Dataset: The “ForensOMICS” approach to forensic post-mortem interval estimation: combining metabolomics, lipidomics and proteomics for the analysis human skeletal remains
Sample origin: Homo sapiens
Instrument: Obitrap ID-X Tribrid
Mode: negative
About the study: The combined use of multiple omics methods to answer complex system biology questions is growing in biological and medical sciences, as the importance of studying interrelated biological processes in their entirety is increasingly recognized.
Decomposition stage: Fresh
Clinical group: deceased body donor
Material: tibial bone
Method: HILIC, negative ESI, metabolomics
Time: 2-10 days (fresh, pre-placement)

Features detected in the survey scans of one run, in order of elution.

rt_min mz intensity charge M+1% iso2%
8.96 1000.604 3.5e4 - - -
8.96 946.701 3.5e4 - - -
8.96 811.494 3.4e4 - - -
8.96 377.242 3.3e4 - - -
8.96 999.599 3.2e4 - - -
8.97 909.635 1.4e5 1 58 22
8.97 1123.602 1.3e5 1 61 18
8.97 971.649 8.0e4 - - -
8.97 864.808 6.2e4 - - -
8.97 666.557 4.5e4 1 64 -
8.97 1045.584 3.7e4 - - -
8.97 491.399 3.7e4 - - -
8.98 942.643 7.4e4 1 61 -
8.98 858.753 6.4e4 - - -
8.98 931.614 6.0e4 1 77 -
8.98 1009.616 5.9e4 1 80 -
8.98 1039.638 4.5e4 1 62 48
8.98 1189.944 3.9e4 1 85 -
8.98 829.631 3.2e4 1 51 -
8.98 858.800 3.1e4 - - -
8.98 358.149 3.1e4 - - -
8.99 874.661 1.4e5 1 62 18
8.99 972.656 8.7e4 - - -
8.99 941.631 6.4e4 - - -
8.99 858.594 4.7e4 - - -
8.99 963.748 4.6e4 - - -
8.99 1006.605 3.9e4 - - -
8.99 625.259 3.4e4 - - -
8.99 1073.587 3.2e4 1 74 -
9.00 996.654 4.1e4 - - -
9.00 706.597 3.0e4 - - -
9.01 761.569 1.5e5 1 54 -
9.01 870.663 1.1e5 1 45 -
9.01 945.637 6.8e4 1 71 -
9.01 714.414 5.3e4 - - -
9.01 807.425 3.0e4 - - -
9.02 1029.600 1.3e5 - - -
9.02 765.622 9.3e4 1 42 -
9.02 511.173 7.7e4 - - -
9.02 905.599 4.2e4 - - -
9.02 678.593 3.7e4 - - -
9.03 1166.772 6.0e4 1 85 -
9.03 536.197 5.6e4 - - -
9.03 951.673 4.8e4 - - -
9.03 650.570 1.5e5 1 52 -
9.03 883.619 7.5e4 1 55 -
9.03 469.127 3.7e4 - - -
9.03 680.579 3.3e4 - - -
9.03 733.550 3.1e4 - - -
9.04 791.638 1.5e5 1 51 -
9.04 957.601 1.2e5 1 56 52
9.04 1025.588 8.0e4 1 51 -
9.04 842.640 7.2e4 - - -
9.04 1030.602 7.1e4 - - -
9.04 700.444 3.9e4 - - -
9.04 979.589 3.8e4 - - -
9.04 726.475 3.5e4 - - -
9.04 626.570 3.3e4 - - -
9.04 906.603 3.1e4 - - -
9.04 722.434 3.1e4 - - -
9.05 519.388 7.1e4 - - -
9.05 845.650 6.9e4 - - -
9.05 1093.576 3.8e4 1 59 -
9.05 1165.574 3.8e4 1 62 -
9.06 1103.605 1.0e5 1 63 -
9.06 1097.587 7.3e4 1 46 -
9.06 421.297 7.1e4 - - -
9.06 746.520 4.9e4 - - -
9.07 775.485 7.7e4 - - -
9.07 925.728 6.6e4 1 62 -
9.07 1171.592 6.3e4 1 48 -
9.07 494.150 4.5e4 - - -
9.07 1018.739 4.2e4 - - -
9.08 648.591 3.0e4 - - -
9.09 743.609 6.9e4 1 45 -
9.09 700.607 5.9e4 - - -
9.10 1021.737 3.3e4 - - -
9.11 629.489 9.5e4 1 32 30
9.11 1019.734 9.1e4 - - -
9.11 416.281 8.9e4 1 26 -
9.11 600.373 6.8e4 - - -
9.11 570.337 5.5e4 - - -
9.11 527.287 4.9e4 - - -
9.11 377.242 4.2e4 - - -
9.11 452.311 4.1e4 - - -
9.11 446.261 4.0e4 - - -
9.11 625.447 3.8e4 - - -
9.11 1087.725 3.0e4 - - -
9.12 808.623 1.2e5 - - -
9.12 639.518 9.3e4 1 55 -
9.12 941.719 9.2e4 1 71 39
9.12 529.460 7.5e4 1 46 -
9.12 930.612 5.7e4 - - -
9.12 838.613 5.1e4 - - -
9.13 683.525 1.4e5 1 43 18
9.14 1013.724 6.0e4 - - -
9.14 692.616 5.1e4 1 41 -
9.14 983.732 4.3e4 - - -
9.14 777.589 4.1e4 - - -
9.14 981.732 3.8e4 1 59 -
9.14 377.299 3.4e4 - - -
9.15 1035.724 5.5e4 - - -
9.15 1062.749 3.8e4 - - -
9.15 831.610 3.4e4 - - -
9.15 867.588 3.4e4 - - -
9.15 979.672 3.4e4 - - -
9.16 841.637 1.5e5 1 46 16
9.16 451.309 1.4e5 - - -
9.16 445.258 1.3e5 - - -
9.16 682.524 8.6e4 - - -
9.16 463.326 4.6e4 - - -
9.16 708.544 4.4e4 - - -
9.16 759.610 4.2e4 - - -
9.16 946.699 3.4e4 - - -
9.16 1061.741 3.3e4 - - -
9.16 489.342 3.1e4 - - -
9.17 726.622 1.4e5 1 52 -
9.17 991.738 9.8e4 - - -
9.17 1015.739 9.3e4 - - -
9.17 713.413 8.5e4 - - -
9.17 832.450 5.5e4 1 71 -
9.17 859.627 3.6e4 1 59 -
9.17 817.652 3.4e4 - - -
9.17 572.341 3.3e4 - - -
9.17 823.614 3.3e4 - - -
9.17 1060.827 3.0e4 - - -
9.18 791.638 1.4e5 1 55 -
9.18 990.643 8.0e4 1 55 -
9.18 939.675 6.1e4 1 61 -
9.18 626.570 6.0e4 1 30 -
9.18 716.593 4.7e4 1 52 -
9.18 857.626 4.0e4 - - -
9.20 596.560 7.0e4 - - -
9.20 1058.631 3.9e4 - - -
9.20 1131.635 3.6e4 - - -
9.20 958.726 3.0e4 - - -
9.21 1036.743 1.0e5 1 66 -
9.21 995.660 9.9e4 1 62 -
9.21 1072.708 4.1e4 1 70 -
9.21 989.643 3.2e4 - - -
9.21 710.362 3.1e4 - - -
9.22 696.612 8.9e4 1 55 -
9.22 989.722 8.4e4 - - -
9.22 849.655 6.5e4 1 68 49
9.22 675.388 4.3e4 - - -
9.22 650.366 4.2e4 - - -
9.22 974.665 3.8e4 - - -
9.22 1041.755 3.4e4 - - -
9.22 914.662 3.0e4 - - -
9.23 997.730 1.1e5 1 57 -
9.23 640.622 8.4e4 1 59 -
9.23 964.628 7.4e4 - - -
9.23 648.591 5.3e4 - - -
9.23 886.610 4.0e4 - - -
9.23 799.664 3.7e4 - - -
9.23 772.374 3.5e4 - - -
9.23 720.568 3.4e4 - - -
9.23 921.596 3.1e4 - - -
9.24 1032.618 3.8e4 - - -
9.24 917.644 3.4e4 - - -
9.24 601.376 3.2e4 - - -
9.24 674.393 3.0e4 - - -
9.25 508.347 8.5e4 - - -
9.25 1020.737 5.5e4 1 54 -
9.26 965.722 8.1e4 1 53 -
9.26 726.384 7.5e4 - - -
9.26 1037.632 3.8e4 - - -
9.26 959.617 3.6e4 - - -
9.26 370.885 3.0e4 - - -
9.27 1045.749 1.4e5 1 60 31
9.27 612.547 1.1e5 1 45 37
9.27 965.631 4.4e4 - - -
9.27 736.551 3.9e4 - - -
9.27 891.630 3.7e4 - - -
9.27 704.600 3.7e4 - - -
9.27 842.563 3.1e4 - - -
9.28 969.645 8.0e4 1 61 -
9.28 1017.753 6.2e4 - - -
9.28 992.739 5.9e4 - - -
9.28 592.563 5.3e4 - - -
9.28 970.741 3.5e4 - - -
9.28 672.492 3.4e4 - - -
9.29 677.581 9.8e4 1 37 -
9.29 939.675 5.9e4 - - -
9.29 649.370 4.4e4 - - -
9.29 430.926 3.7e4 - - -
9.29 532.864 3.2e4 - - -
9.29 945.645 3.1e4 - - -
9.30 976.749 1.1e5 - - -
9.30 700.607 6.1e4 1 45 -
9.30 444.889 4.6e4 - - -
9.31 877.698 6.1e4 1 58 -
9.31 726.521 5.1e4 1 44 -
9.31 803.588 3.8e4 - - -
9.31 674.490 3.3e4 - - -
9.31 644.594 1.0e5 1 50 -
9.31 826.578 6.4e4 - - -
9.31 724.522 6.2e4 - - -
9.31 1016.742 5.6e4 - - -
9.31 756.579 5.5e4 1 47 -
9.31 750.556 3.6e4 - - -
9.31 940.676 3.2e4 - - -
9.31 749.565 3.2e4 - - -
9.32 784.610 6.8e4 1 39 -
9.32 1170.760 4.3e4 - - -
9.32 748.559 3.8e4 - - -
9.32 685.499 3.8e4 - - -
9.32 695.760 3.5e4 - - -
9.32 633.341 3.3e4 - - -
9.33 670.596 5.3e4 1 57 -
9.33 1043.615 4.5e4 - - -
9.33 751.500 3.3e4 - - -
9.34 1118.623 4.2e4 - - -
9.35 1049.632 1.2e5 1 50 18
9.35 785.647 8.0e4 1 50 -
9.35 903.630 8.0e4 1 60 53
9.35 971.617 6.1e4 - - -
9.35 1185.607 3.3e4 - - -
9.36 835.645 1.1e5 1 59 62
9.36 703.596 9.4e4 1 55 -
9.36 975.628 6.6e4 1 59 -
9.36 926.653 3.8e4 - - -
9.36 1044.620 3.1e4 - - -
9.37 1001.759 1.3e5 - - -
9.37 1117.619 6.2e4 - - -
9.37 618.578 4.1e4 - - -
9.37 1039.603 4.1e4 - - -
9.37 1111.601 3.7e4 - - -
9.38 999.745 1.6e5 - - -
9.38 716.617 4.0e4 - - -
9.38 1026.764 3.8e4 - - -
9.38 739.536 3.3e4 - - -
9.39 694.537 3.2e4 - - -
9.40 681.505 8.6e4 1 49 -
9.40 762.454 6.9e4 - - -
9.40 482.331 6.9e4 - - -
9.40 718.852 4.6e4 - - -
9.40 757.620 4.1e4 1 46 -
9.40 886.459 3.8e4 - - -
9.40 943.672 3.1e4 - - -
9.40 559.306 3.0e4 - - -
9.41 1025.760 6.5e4 - - -
9.41 881.665 5.2e4 1 53 -
9.41 646.853 5.1e4 - - -
9.41 441.278 4.4e4 - - -
9.42 875.688 6.6e4 1 64 -
9.42 1019.768 3.4e4 - - -
9.42 744.633 3.3e4 - - -
9.42 776.810 3.0e4 - - -
9.43 588.895 1.1e5 - - -
9.43 892.676 3.6e4 - - -
9.44 368.888 7.2e4 - - -
9.44 830.669 6.7e4 - - -
9.44 656.882 5.3e4 - - -
9.45 436.875 7.2e4 - - -
9.45 1003.773 6.8e4 - - -
9.45 512.876 4.0e4 - - -
9.45 432.863 3.3e4 - - -
9.45 712.835 3.3e4 - - -
9.46 582.878 1.2e5 - - -
9.46 374.905 1.0e5 - - -
9.46 572.849 6.8e4 - - -
9.46 893.663 6.3e4 - - -
9.46 524.037 5.4e4 - - -
9.46 530.885 5.0e4 - - -
9.46 500.850 4.0e4 - - -
9.46 696.611 3.5e4 1 54 -
9.46 910.680 3.4e4 - - -
9.47 442.892 1.3e5 - - -
9.47 510.879 9.8e4 - - -
9.47 578.866 8.4e4 - - -
9.47 919.596 5.5e4 - - -
9.47 372.899 4.9e4 - - -
9.47 484.328 3.4e4 - - -
9.47 636.823 3.1e4 - - -
9.48 504.862 8.0e4 - - -
9.48 1007.769 7.5e4 - - -
9.48 640.837 4.8e4 - - -
9.48 708.824 3.9e4 - - -
9.48 464.876 3.9e4 - - -
9.48 568.836 3.8e4 - - -
9.48 1044.755 3.1e4 1 88 -
9.49 667.604 7.5e4 1 26 -
9.49 576.861 6.1e4 - - -
9.49 656.573 5.2e4 - - -
9.50 903.688 1.3e5 1 56 -
9.50 657.576 5.5e4 1 47 -
9.50 1027.774 5.0e4 - - -
9.51 874.695 1.3e5 - - -
9.51 730.610 5.2e4 - - -
9.51 1008.772 5.1e4 1 89 51
9.52 630.557 1.4e5 1 46 33
9.52 973.729 1.4e5 1 66 -
9.52 1154.710 1.1e5 1 68 -
9.52 727.618 1.0e5 1 49 -
9.52 778.614 9.5e4 1 51 -
9.52 867.632 8.4e4 - - -
9.52 740.638 7.8e4 1 62 -
9.52 824.607 6.7e4 - - -
9.52 822.610 5.1e4 - - -
9.52 895.660 4.3e4 - - -
9.52 978.643 3.1e4 - - -
9.53 832.641 1.1e5 - - -
9.53 759.521 1.1e5 - - -
9.53 394.261 7.5e4 - - -
9.53 972.723 6.7e4 - - -
9.53 948.714 6.0e4 - - -
9.53 1033.787 5.9e4 1 77 37
9.53 894.660 4.3e4 - - -
9.53 376.902 3.8e4 - - -
9.53 786.839 3.1e4 - - -
9.53 749.634 3.0e4 - - -
9.54 1000.749 9.2e4 - - -
9.54 439.281 6.6e4 - - -
9.54 1076.695 4.4e4 1 102 61
9.55 755.543 1.1e5 - - -
9.55 910.656 8.9e4 1 62 21
9.55 840.563 8.6e4 - - -
9.55 920.596 5.8e4 1 46 -
9.55 965.762 5.4e4 1 85 -
9.55 823.615 4.9e4 - - -
9.55 509.350 3.7e4 - - -
9.55 580.864 3.2e4 - - -
9.56 708.611 1.0e5 - - -
9.56 674.583 8.7e4 1 50 45
9.56 508.874 5.9e4 - - -
9.56 574.847 3.1e4 - - -
9.57 792.578 1.0e5 1 68 -
9.57 627.557 9.6e4 1 46 40
9.57 877.550 7.3e4 - - -
9.57 662.607 6.5e4 1 52 -
9.57 698.583 5.7e4 1 58 -
9.57 946.695 5.0e4 - - -
9.57 830.534 3.9e4 - - -
9.57 717.612 3.6e4 - - -
9.57 799.592 3.4e4 - - -
9.57 714.841 3.2e4 - - -
9.57 746.589 1.3e5 1 52 19
9.57 991.777 1.3e5 1 71 -
9.57 847.686 9.3e4 1 52 -
9.57 650.865 7.1e4 - - -
9.57 644.848 5.1e4 - - -
9.57 1004.778 4.2e4 - - -
9.57 909.678 3.7e4 - - -
9.58 1002.764 7.7e4 - - -
9.58 995.771 5.4e4 - - -
9.58 364.876 3.5e4 - - -
9.59 953.695 7.0e4 1 67 -
9.59 945.692 4.9e4 - - -
9.59 636.591 4.9e4 - - -
9.60 956.723 1.5e5 - - -
9.60 694.588 4.3e4 - - -
9.60 767.572 3.9e4 - - -
9.61 682.592 1.6e5 1 49 -
9.61 720.571 8.4e4 1 48 -
9.61 996.772 3.0e4 - - -
9.62 714.622 6.5e4 1 65 -
9.62 705.620 5.8e4 - - -
9.63 1131.636 1.5e5 - - -
9.63 1017.793 8.2e4 1 83 -
9.63 1121.607 6.5e4 - - -
9.63 1199.623 3.9e4 - - -
9.64 1047.602 4.1e4 - - -
9.64 1041.652 4.1e4 1 71 -
9.65 973.664 1.4e5 1 46 25
9.65 704.617 1.3e5 - - -
9.65 911.652 8.5e4 1 56 -
9.65 1193.605 5.4e4 1 69 -
9.65 953.760 5.0e4 1 56 -
9.65 988.634 4.2e4 - - -
9.65 898.697 3.5e4 1 49 -
9.65 715.413 3.3e4 - - -
9.65 687.429 3.0e4 - - -
9.66 1125.618 1.3e5 1 49 -
9.66 1132.639 8.6e4 1 41 -
9.66 1007.618 4.3e4 1 97 89
9.66 1011.634 3.8e4 1 95 -
9.66 979.617 3.3e4 - - -
9.66 940.667 3.3e4 1 81 -
9.66 1115.588 3.2e4 - - -
9.66 1080.636 3.0e4 - - -
9.67 943.649 6.1e4 - - -
9.67 944.660 5.9e4 - - -
9.67 1191.959 4.1e4 - - -
9.67 1122.611 3.6e4 1 102 -
9.67 1189.594 3.2e4 1 68 72
9.67 842.564 3.0e4 - - -
9.68 876.677 1.1e5 - - -
9.68 1053.620 1.0e5 1 70 51
9.68 987.632 1.0e5 - - -
9.68 719.566 5.8e4 - - -
9.68 945.646 3.8e4 1 66 -
9.68 370.159 3.4e4 - - -
9.68 469.127 3.0e4 - - -
9.69 907.616 4.4e4 1 52 74
9.69 1059.639 4.1e4 - - -
9.69 758.462 3.4e4 - - -
9.70 839.620 5.0e4 1 42 -
9.70 729.543 4.7e4 - - -
9.70 1020.755 3.8e4 1 61 -
